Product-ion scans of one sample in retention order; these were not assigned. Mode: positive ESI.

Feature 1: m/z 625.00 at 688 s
dominant [> 50 %]:
439.267
major [15–50 %]:
413.324 425.288 440.270 457.350 501.375 525.350 525.851
minor [4–15 %]:
201.047 279.094 327.142 426.291 458.354 526.350 545.402 547.363 547.864 589.428 620.409 620.911

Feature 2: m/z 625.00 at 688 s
dominant [> 50 %]:
425.287 439.266 525.349
major [15–50 %]:
413.324 426.291 440.270 457.349 501.374 525.851 620.409
minor [4–15 %]:
98.962 100.076 201.047 279.095 327.141 369.298 405.308 441.274 443.335 458.353 502.377 526.350 545.402 547.363 547.865 589.429 620.911 621.414

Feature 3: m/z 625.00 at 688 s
dominant [> 50 %]:
425.287 525.349
major [15–50 %]:
426.291 439.267 457.349 501.374 525.851
minor [4–15 %]:
201.047 279.094 327.142 413.323 440.269 458.354 526.351 545.403 547.362 547.865 589.429 620.410 620.911 621.414

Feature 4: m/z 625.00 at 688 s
dominant [> 50 %]:
425.287 525.349
major [15–50 %]:
426.291 439.267 457.350 525.852
minor [4–15 %]:
201.047 279.094 413.324 440.271 501.376 526.352 545.402 547.364 547.866 620.409 620.911

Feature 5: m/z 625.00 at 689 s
dominant [> 50 %]:
425.287 525.350
major [15–50 %]:
426.291 525.852
minor [4–15 %]:
201.047 279.094 413.324 429.262 439.267 457.350 501.376 526.352 545.401 547.363 620.409 620.910

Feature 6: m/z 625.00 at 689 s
dominant [> 50 %]:
425.287 525.350
major [15–50 %]:
426.291 525.851
minor [4–15 %]:
201.047 279.094 413.323 429.262 457.349 501.375 526.353 545.402 547.363 620.410 620.910

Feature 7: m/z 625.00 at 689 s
dominant [> 50 %]:
425.287 525.350
major [15–50 %]:
426.291 525.852
minor [4–15 %]:
201.046 279.094 413.324 429.261 457.349 501.375 526.353 547.363 620.409 620.910

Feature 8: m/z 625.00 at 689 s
dominant [> 50 %]:
425.287 525.349 525.851
major [15–50 %]:
426.290 526.352
minor [4–15 %]:
98.962 100.076 117.092 201.047 279.094 369.298 413.323 429.262 457.349 501.374 526.853 545.402 547.361 547.865 620.410 620.910 621.413

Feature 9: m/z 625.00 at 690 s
dominant [> 50 %]:
425.287 525.350 525.852
major [15–50 %]:
526.353
minor [4–15 %]:
98.961 100.076 201.047 279.094 344.331 369.299 413.323 426.291 429.263 443.334 457.348 501.375 527.392 545.403 547.361 619.404 620.410 620.912 621.416

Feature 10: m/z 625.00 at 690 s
dominant [> 50 %]:
525.350 525.851
major [15–50 %]:
369.298 425.287 457.347 526.354
minor [4–15 %]:
98.962 100.076 133.087 201.047 279.095 344.331 413.323 426.292 429.263 443.334 501.374 526.855 545.401 547.362 589.427 619.405 620.409 620.912 621.414

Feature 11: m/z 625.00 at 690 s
dominant [> 50 %]:
525.350 525.851
major [15–50 %]:
369.298 413.324 425.288 457.346 526.353
minor [4–15 %]:
98.962 100.076 117.091 133.087 201.047 279.094 344.332 426.292 443.334 501.375 526.854 545.402 547.364 589.430 620.410 620.911 621.415

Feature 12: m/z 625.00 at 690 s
dominant [> 50 %]:
525.350 525.852
major [15–50 %]:
369.298 413.324 457.347 526.354
minor [4–15 %]:
98.962 100.076 117.091 133.086 201.047 279.095 344.332 370.301 425.287 443.334 458.348 501.375 545.402 547.362 589.430 620.410 620.910 621.414

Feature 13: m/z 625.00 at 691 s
dominant [> 50 %]:
525.350 525.852
major [15–50 %]:
369.298 413.324 457.347 501.375 526.352 589.428
minor [4–15 %]:
98.962 117.092 133.087 201.047 279.094 344.332 370.301 414.328 425.287 443.335 458.352 526.855 545.403 547.365 562.567 590.432 620.410 620.914 621.418

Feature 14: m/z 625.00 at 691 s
dominant [> 50 %]:
525.350 525.851
major [15–50 %]:
369.298 413.324 457.348 501.376 526.354 545.402 589.429
minor [4–15 %]:
100.076 133.086 201.047 279.094 344.332 370.301 381.260 414.327 443.334 458.352 502.380 526.856 546.406 561.366 562.566 590.433 620.410 620.912 621.416

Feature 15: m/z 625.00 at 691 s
dominant [> 50 %]:
525.350 525.852
major [15–50 %]:
369.298 413.324 457.348 501.376 526.353 545.403 589.429
minor [4–15 %]:
98.962 100.076 117.091 133.087 201.047 279.095 370.302 381.262 414.328 443.334 458.352 502.380 546.405 561.365 562.567 590.432 620.410 620.911 621.414

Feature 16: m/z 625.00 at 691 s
dominant [> 50 %]:
413.324 457.349 525.350 525.851
major [15–50 %]:
369.297 501.377 526.353 545.403 589.429
minor [4–15 %]:
89.060 98.962 100.076 133.086 201.047 279.093 370.302 381.261 414.328 443.335 458.353 502.380 546.405 561.363 562.567 590.433 620.409 620.911 621.414

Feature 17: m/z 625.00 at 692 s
dominant [> 50 %]:
413.324 457.350 501.376 525.350 525.852 545.403
major [15–50 %]:
369.298 458.352 526.353 589.429
minor [4–15 %]:
89.060 98.962 100.076 133.087 201.048 279.094 381.261 414.327 443.333 502.380 546.405 561.368 562.568 590.432 605.402 620.411 620.911 621.414

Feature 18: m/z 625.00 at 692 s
dominant [> 50 %]:
413.324 457.349 501.376 525.350 525.852 545.402 589.428
major [15–50 %]:
369.297 381.261 414.327 458.353 502.380 526.354 546.406 590.432
minor [4–15 %]:
89.060 98.962 100.076 133.086 201.047 279.094 443.334 561.367 562.567 581.242 620.409 620.911 621.413

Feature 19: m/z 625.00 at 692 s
dominant [> 50 %]:
413.324 457.350 501.376 525.350 525.852 545.403 589.429
major [15–50 %]:
381.262 458.353 502.380 526.353 546.406 581.243
minor [4–15 %]:
89.060 98.962 100.076 133.087 201.047 279.095 369.298 414.328 443.334 561.368 562.568 582.247 590.432 620.410 620.912

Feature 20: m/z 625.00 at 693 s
dominant [> 50 %]:
413.324 457.350 501.376 525.350 525.851 545.402
major [15–50 %]:
458.353 502.380 526.352 546.406 581.243 589.428
minor [4–15 %]:
98.962 100.076 133.087 201.047 279.094 369.298 381.261 414.327 443.335 525.180 561.367 562.566 582.246 590.433 620.410 620.913

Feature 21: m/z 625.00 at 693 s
dominant [> 50 %]:
457.350 501.376 525.350 525.852 545.403
major [15–50 %]:
413.324 458.353 502.380 526.353 546.407 581.244 589.429
minor [4–15 %]:
98.962 100.076 133.086 201.047 279.095 369.299 381.262 414.327 443.334 525.182 561.369 562.568 582.247 590.434 620.411 620.913

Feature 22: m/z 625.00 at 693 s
dominant [> 50 %]:
457.350 501.377 525.350 525.851 581.243
major [15–50 %]:
413.324 458.353 502.380 526.353 545.402 589.429
minor [4–15 %]:
98.961 100.076 133.087 201.046 270.279 279.095 284.295 381.261 414.328 443.334 525.181 546.406 561.364 582.246 590.434 620.410 620.913

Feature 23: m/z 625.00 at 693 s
dominant [> 50 %]:
457.350 501.376 525.350 525.852
major [15–50 %]:
279.094 413.324 526.353 545.402 581.243
minor [4–15 %]:
98.962 100.076 201.047 270.280 284.295 369.297 387.300 443.334 458.353 502.380 524.341 525.180 534.377 546.407 561.366 582.246 589.429 620.411 620.912

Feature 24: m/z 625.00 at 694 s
dominant [> 50 %]:
525.350 525.852
major [15–50 %]:
201.047 284.295 413.324 457.350 501.377 526.352 545.402 581.243 620.411
minor [4–15 %]:
98.962 100.076 124.088 270.279 279.094 369.298 387.300 443.335 458.354 502.380 524.340 525.180 534.376 582.246 589.430 620.912 621.416

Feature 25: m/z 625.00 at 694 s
dominant [> 50 %]:
525.352 525.853
major [15–50 %]:
279.095 284.296 457.352 501.378 581.246
minor [4–15 %]:
59.049 69.994 98.962 100.076 100.959 117.092 124.088 201.047 270.281 369.299 387.303 413.326 443.336 458.356 524.341 526.356 545.404 589.429 620.412 620.915 621.417

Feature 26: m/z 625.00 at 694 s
dominant [> 50 %]:
525.350 525.851
major [15–50 %]:
201.047 279.094 284.295 457.349 501.376 620.411
minor [4–15 %]:
98.961 100.076 124.087 175.134 270.280 301.077 369.298 387.300 399.307 413.322 443.334 457.292 458.354 487.358 524.341 526.352 545.402 581.242 620.911 621.415

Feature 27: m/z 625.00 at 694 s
dominant [> 50 %]:
525.350 525.852
major [15–50 %]:
201.047 279.095 284.295 457.349 526.355 620.410
minor [4–15 %]:
98.962 100.076 124.088 270.280 301.076 369.298 387.301 399.309 413.323 443.334 457.292 479.265 487.359 501.375 524.341 524.843 545.401 581.243 620.911 621.413

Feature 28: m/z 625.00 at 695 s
dominant [> 50 %]:
525.350 525.852
major [15–50 %]:
201.047 279.094 284.296 413.324 443.334 457.349 526.354 620.411
minor [4–15 %]:
98.962 100.076 117.092 124.087 270.280 301.077 356.332 369.299 387.301 399.310 457.294 479.264 487.363 501.377 524.341 545.404 620.912 621.412

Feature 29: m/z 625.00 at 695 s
dominant [> 50 %]:
525.350 525.851
major [15–50 %]:
201.047 279.095 284.296 413.324 443.335 457.348 526.354 620.410
minor [4–15 %]:
98.962 100.075 117.092 124.087 301.076 369.298 387.301 399.309 457.292 479.261 487.360 501.376 524.342 524.843 545.274 545.403 620.913 621.413

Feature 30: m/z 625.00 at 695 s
dominant [> 50 %]:
525.349 525.852
major [15–50 %]:
201.046 279.094 413.324 443.334 457.348 501.375 524.342 526.355 545.273 620.411 620.912
minor [4–15 %]:
98.962 100.076 117.092 124.087 284.296 301.076 344.332 369.298 399.309 457.291 479.262 487.361 545.405 566.625 621.413

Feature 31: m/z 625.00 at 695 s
dominant [> 50 %]:
525.350 545.274
major [15–50 %]:
98.962 100.076 201.047 279.094 283.266 301.077 369.298 413.323 443.334 457.292 457.347 479.263 487.359 501.376 524.342 525.851 526.353 612.557 620.412 620.913 621.415
minor [4–15 %]:
124.087 282.222 313.167 545.402 566.622

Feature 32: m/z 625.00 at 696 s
dominant [> 50 %]:
525.351 545.274
major [15–50 %]:
98.963 100.076 124.087 201.047 255.233 279.094 282.223 283.263 301.076 313.168 413.324 443.333 457.291 457.347 479.264 487.360 501.375 525.852 546.279 566.624 612.557 620.409
minor [4–15 %]:
369.299 399.309 429.313 524.341

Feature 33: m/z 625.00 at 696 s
dominant [> 50 %]:
545.274
major [15–50 %]:
98.962 100.076 201.047 279.094 282.222 283.264 301.078 313.168 359.219 413.324 443.335 457.295 457.347 501.376 525.351 525.852 546.278 612.557 620.410
minor [4–15 %]:
117.092 124.087 315.161 369.299 399.309 479.263 487.361 566.624

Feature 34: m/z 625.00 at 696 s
dominant [> 50 %]:
545.274
major [15–50 %]:
98.962 100.076 134.097 201.047 279.094 282.222 301.076 301.212 313.167 315.162 359.219 413.322 443.334 457.293 457.348 466.536 501.375 525.350 546.277 612.556 620.410
minor [4–15 %]:
283.264 284.296 479.265 487.362 491.373 525.851

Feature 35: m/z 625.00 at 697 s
dominant [> 50 %]:
282.222 545.273
major [15–50 %]:
98.962 134.096 201.047 279.094 284.295 301.076 301.212 313.168 315.161 359.218 413.322 443.332 457.292 457.345 466.535 503.310 525.351 546.278 620.408
minor [4–15 %]:
100.076 210.149 481.328 487.359 491.371 501.376 612.559

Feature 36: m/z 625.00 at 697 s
dominant [> 50 %]:
279.094 282.222 545.272
major [15–50 %]:
98.962 100.076 134.097 201.046 284.295 301.076 301.212 313.167 315.162 359.218 413.322 443.333 457.294 457.348 466.534 481.329 503.312 525.350 546.278 620.411 623.378
minor [4–15 %]:
210.149 283.225 427.211 487.360

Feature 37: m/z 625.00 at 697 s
dominant [> 50 %]:
282.222 545.274
major [15–50 %]:
98.962 100.076 134.096 201.047 279.094 284.295 301.076 301.212 313.168 315.164 413.323 443.331 457.292 457.349 466.534 481.330 503.310 540.536 546.277 620.411
minor [4–15 %]:
210.148 283.224 427.211 487.361 501.378 525.351

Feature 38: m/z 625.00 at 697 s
dominant [> 50 %]:
201.047 282.223 545.274
major [15–50 %]:
98.961 100.076 134.096 228.233 279.094 284.295 301.076 301.211 313.168 315.162 413.323 443.334 457.293 457.349 466.535 481.328 503.311 540.535 546.278 620.410
minor [4–15 %]:
210.150 427.211 487.360 501.378 525.350

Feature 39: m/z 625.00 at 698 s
dominant [> 50 %]:
545.273
major [15–50 %]:
98.962 100.076 201.047 228.233 279.094 282.222 284.295 301.076 301.212 313.167 315.164 413.321 443.332 457.293 457.348 487.360 501.376 503.311 540.535 546.276 620.408 620.911
minor [4–15 %]:
210.148 466.535 479.263 481.328 525.347

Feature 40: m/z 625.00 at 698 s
dominant [> 50 %]:
545.273
major [15–50 %]:
98.963 100.076 201.047 228.233 279.094 282.222 284.296 301.076 313.168 413.323 443.333 457.292 457.349 487.359 525.352 540.535 546.278 620.412 620.914 621.414
minor [4–15 %]:
124.087 344.332 399.309 479.263 501.376 524.342 598.397

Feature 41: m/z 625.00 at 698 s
dominant [> 50 %]:
201.046 228.233 279.093 443.335 545.274 620.409
major [15–50 %]:
98.962 100.076 124.088 210.150 282.223 284.295 301.076 313.167 344.331 413.323 457.293 457.349 479.264 487.359 501.376 524.342 525.351 540.536 598.397 598.900 620.912 621.412

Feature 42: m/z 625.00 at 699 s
dominant [> 50 %]:
201.047 228.232 279.094 443.334 457.348 525.348 545.273 598.397 620.410 620.914
major [15–50 %]:
98.961 100.076 117.092 124.087 284.294 301.076 344.331 413.324 457.292 479.262 487.360 501.377 524.343 524.845 525.851 540.535 598.898 621.409

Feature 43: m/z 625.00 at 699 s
dominant [> 50 %]:
201.047 228.233 279.094 598.396 620.410 620.913
major [15–50 %]:
98.962 100.076 124.087 284.295 290.191 301.075 344.332 413.323 443.335 457.291 457.347 479.263 487.362 501.375 524.341 525.349 525.849 540.535 545.273 598.899 603.444 621.410

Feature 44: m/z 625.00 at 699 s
dominant [> 50 %]:
201.047 279.094 598.397 620.411 620.913
major [15–50 %]:
98.962 100.076 124.087 228.233 284.295 290.191 301.076 344.331 399.307 413.325 443.334 457.290 457.350 479.263 487.359 501.378 524.342 525.350 525.850 540.538 598.898 603.444 621.409

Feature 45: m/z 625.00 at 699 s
dominant [> 50 %]:
201.047 279.094 598.397 620.410 620.911
major [15–50 %]:
95.086 98.962 100.077 124.088 228.233 290.191 301.075 344.332 356.334 413.324 419.312 443.336 457.294 457.349 487.360 501.377 524.342 525.348 525.854 598.898 599.401 603.444 621.408

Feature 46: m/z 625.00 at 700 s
dominant [> 50 %]:
201.047 279.094 598.398 598.900 620.410 620.912
major [15–50 %]:
95.086 98.962 100.076 124.087 290.192 301.075 344.333 356.332 413.324 419.315 443.333 457.350 479.263 487.362 501.376 524.343 525.349 564.610 576.389 599.400 603.447 621.411

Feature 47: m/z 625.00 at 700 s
dominant [> 50 %]:
201.046 279.094 598.397 598.898 620.411 620.913
major [15–50 %]:
98.962 100.076 124.087 290.191 301.076 320.297 356.332 399.309 413.323 419.314 443.335 457.291 457.349 487.361 501.376 524.343 525.348 564.609 576.384 599.400 603.443 621.409

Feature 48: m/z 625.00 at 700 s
dominant [> 50 %]:
201.046 279.094 598.396 598.898 620.410 620.911
major [15–50 %]:
98.962 100.076 124.088 290.191 301.077 344.332 399.307 413.325 419.312 443.333 457.294 457.349 479.265 487.360 501.377 524.342 525.349 564.609 576.386 599.398 603.445 621.408

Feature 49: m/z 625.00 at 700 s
dominant [> 50 %]:
201.047 279.094 598.396 598.898 620.410 620.913
major [15–50 %]:
98.962 100.076 117.092 124.088 290.191 301.077 413.323 419.313 443.335 457.292 457.349 479.264 487.360 501.375 524.342 525.350 564.609 576.383 576.886 599.401 603.443 621.408

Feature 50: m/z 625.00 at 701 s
dominant [> 50 %]:
201.047 279.094 598.397 598.899 620.411 620.913
major [15–50 %]:
98.962 100.076 124.088 301.076 320.297 344.332 356.333 399.309 413.324 427.212 443.333 457.349 487.361 501.377 524.341 525.350 564.609 576.387 576.884 599.403 603.444 621.406

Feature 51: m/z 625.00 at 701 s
dominant [> 50 %]:
201.047 279.094 598.397 598.899 620.410
major [15–50 %]:
98.962 100.076 117.091 124.087 301.076 344.332 399.306 413.323 443.334 457.349 487.362 501.377 524.342 525.349 554.372 564.611 576.385 576.885 599.399 603.444 620.911 621.407
minor [4–15 %]:
427.211

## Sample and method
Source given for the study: cover crops
Run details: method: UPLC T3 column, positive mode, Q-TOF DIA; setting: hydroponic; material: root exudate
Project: CoverCrop RootExudates LCMS/MS DIA
